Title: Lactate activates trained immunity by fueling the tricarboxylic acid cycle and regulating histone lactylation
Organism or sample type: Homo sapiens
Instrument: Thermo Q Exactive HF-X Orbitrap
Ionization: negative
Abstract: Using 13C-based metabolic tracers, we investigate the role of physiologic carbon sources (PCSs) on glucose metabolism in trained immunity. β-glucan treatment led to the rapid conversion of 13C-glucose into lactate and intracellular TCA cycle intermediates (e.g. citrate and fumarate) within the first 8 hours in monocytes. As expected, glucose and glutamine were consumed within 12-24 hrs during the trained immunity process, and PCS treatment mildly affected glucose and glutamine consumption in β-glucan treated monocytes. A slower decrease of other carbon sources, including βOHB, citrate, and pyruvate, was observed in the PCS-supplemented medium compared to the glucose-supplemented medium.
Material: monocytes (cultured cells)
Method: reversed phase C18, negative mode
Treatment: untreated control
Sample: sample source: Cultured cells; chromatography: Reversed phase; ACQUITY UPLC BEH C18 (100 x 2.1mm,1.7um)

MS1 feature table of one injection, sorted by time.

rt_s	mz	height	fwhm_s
438	128.036	3.0e4	36
438	103.040	1.5e4	33
438	133.015	4.9e3	2
439	126.031	3.5e4	5
439	134.048	3.1e4	5
439	84.991	2.9e4	7
439	121.030	2.8e4	7
439	140.986	1.2e4	36
439	118.041	9.9e3	74
439	146.966	1.2e5	2
439	111.020	5.5e4	3
439	138.988	4.7e4	2
439	88.041	4.5e4	1
439	124.041	4.3e4	3
439	87.009	2.4e4	3
439	91.029	5.0e3	115
440	102.957	7.2e4	3
440	123.012	2.0e4	45
440	85.030	6.2e3	4
440	146.939	6.0e4	2
440	104.954	2.5e4	19
440	129.020	1.9e4	62
440	99.009	9.2e3	2
440	71.014	8.1e3	3
440	115.004	6.3e3	1
441	112.052	1.4e5	2
441	75.009	1.2e5	8
441	88.041	4.6e4	3
441	151.062	7.7e3	10
441	154.999	4.7e3	17
441	94.981	3.8e4	2
442	76.970	1.7e4	19
442	140.986	1.1e4	5
442	115.004	6.7e3	2
443	138.988	5.1e4	12
443	99.007	2.2e4	45
443	120.977	4.8e3	61
443	112.052	1.4e5	4
443	146.966	1.3e5	3
443	102.957	8.4e4	2
443	111.020	5.8e4	6
443	129.976	5.6e4	4
443	119.947	4.4e4	3
443	124.041	4.4e4	4
443	101.025	3.0e4	3
443	92.928	1.7e4	15
443	94.925	1.1e4	20
443	97.030	4.5e3	18
443	133.015	4.5e3	4
443	88.041	4.1e4	2
443	157.012	7.8e3	12
444	94.981	3.5e4	7
444	134.048	3.0e4	3
444	151.027	1.4e4	5
445	147.030	1.1e4	32
445	96.960	4.7e4	5
446	71.014	1.3e4	7
446	126.905	9.9e3	19
446	88.041	4.5e4	3
446	111.009	4.8e3	3
447	124.041	3.7e4	2
447	101.025	2.8e4	2
447	102.957	3.3e4	2
448	88.041	4.7e4	3
448	85.030	7.2e3	3
448	108.996	5.7e4	3
448	126.031	3.2e4	6
449	111.020	5.7e4	3
449	96.960	5.0e4	5
449	101.025	3.1e4	4
449	134.048	2.6e4	3
449	145.051	1.8e4	3
449	99.009	1.1e4	8
449	71.014	9.3e3	3
449	143.035	9.0e3	8
449	115.004	6.6e3	2
449	122.976	5.0e3	16
449	102.949	1.4e4	4
449	152.007	7.4e3	52
450	112.052	1.5e5	7
450	146.966	1.1e5	7
450	119.947	4.0e4	2
450	92.928	1.4e4	3
450	74.025	1.2e4	14
450	105.017	1.0e4	10
450	151.062	8.0e3	4
450	133.015	5.4e3	8
450	116.036	3.1e4	8
450	99.009	1.1e4	4
450	115.004	6.7e3	3
450	154.999	5.7e3	11
450	122.025	5.1e4	11
451	129.976	4.8e4	4
451	119.947	3.8e4	1
451	94.981	3.5e4	4
451	102.020	1.5e4	74
451	115.021	5.7e3	49
451	88.041	4.2e4	2
451	140.986	1.0e4	9
451	102.957	6.9e4	11
451	146.939	5.3e4	1
451	124.041	4.1e4	5
451	117.020	3.5e4	30
451	101.025	3.3e4	4
451	153.004	3.1e4	10
451	121.030	2.6e4	13
451	117.056	6.3e3	91
451	142.997	5.1e3	11
452	111.020	5.3e4	6
452	85.030	6.9e3	4
452	108.997	6.2e4	7
452	134.865	6.5e3	34
453	75.009	1.2e5	5
453	129.976	4.7e4	7
453	119.035	3.8e4	15
453	116.072	3.4e4	20
453	84.991	2.6e4	4
453	104.954	2.3e4	15
453	105.020	2.0e4	52
453	146.939	5.8e4	3
453	145.051	1.8e4	6
453	143.035	8.9e3	10
454	141.020	7.5e3	17
454	115.004	6.3e3	3
454	133.015	5.5e3	3
454	146.966	7.1e4	3
454	94.981	3.1e4	2
454	99.009	1.0e4	3
454	84.991	2.5e4	2
454	85.030	6.8e3	5
455	122.025	4.6e4	7
455	126.031	3.3e4	15
455	151.062	7.8e3	8
455	146.939	5.7e4	2
455	88.041	4.5e4	4
456	75.009	1.0e5	1
456	96.960	4.8e4	4
456	101.025	3.0e4	9
456	87.009	2.7e4	18
456	115.004	5.3e3	2
457	75.009	1.1e5	3
457	146.939	5.3e4	1
457	108.997	4.7e4	2
457	76.970	1.1e4	4
458	99.007	1.9e4	2
458	140.986	8.4e3	4
458	96.960	5.1e4	2
458	111.020	5.1e4	4
459	133.015	5.4e3	4
459	146.939	5.5e4	4
460	96.960	5.9e4	2
460	135.032	5.5e3	2
460	145.051	1.8e4	3
460	110.976	8.6e4	32
460	111.020	5.7e4	12
460	117.020	3.0e4	7
460	78.959	5.7e3	46
460	112.984	4.7e3	12
461	138.988	1.7e4	3
461	133.015	5.6e3	4
461	127.015	3.5e4	12
462	96.960	5.6e4	3
462	143.035	7.6e3	6
463	71.014	7.9e3	14
463	75.009	9.7e4	2
463	100.934	1.3e4	25
463	119.035	3.3e4	4
463	85.030	6.3e3	4
463	146.939	5.4e4	4
463	88.041	4.7e4	5
463	145.051	1.7e4	1
463	99.009	1.6e4	9
464	138.988	2.2e4	2
464	99.009	7.1e3	2
464	111.009	4.7e3	1
465	102.957	5.0e4	6
466	157.124	1.8e4	4
466	128.036	3.1e4	27
466	101.025	2.8e4	2
467	75.009	1.0e5	4
467	110.976	7.7e4	4
467	145.051	1.9e4	5
467	151.062	8.0e3	5
467	118.051	6.0e3	102
467	124.041	3.5e4	12
467	102.949	1.5e4	39
467	115.004	5.0e3	3
467	146.966	4.3e4	4
468	108.997	3.0e4	2
468	115.004	5.3e3	2
468	102.957	5.7e4	2
468	101.025	3.0e4	3
469	99.009	1.0e4	5
469	146.939	5.1e4	10
469	71.014	7.1e3	3
470	112.052	1.4e5	2
470	76.970	1.0e4	7
470	126.031	3.3e4	5
470	94.981	2.8e4	6
470	85.030	6.5e3	5
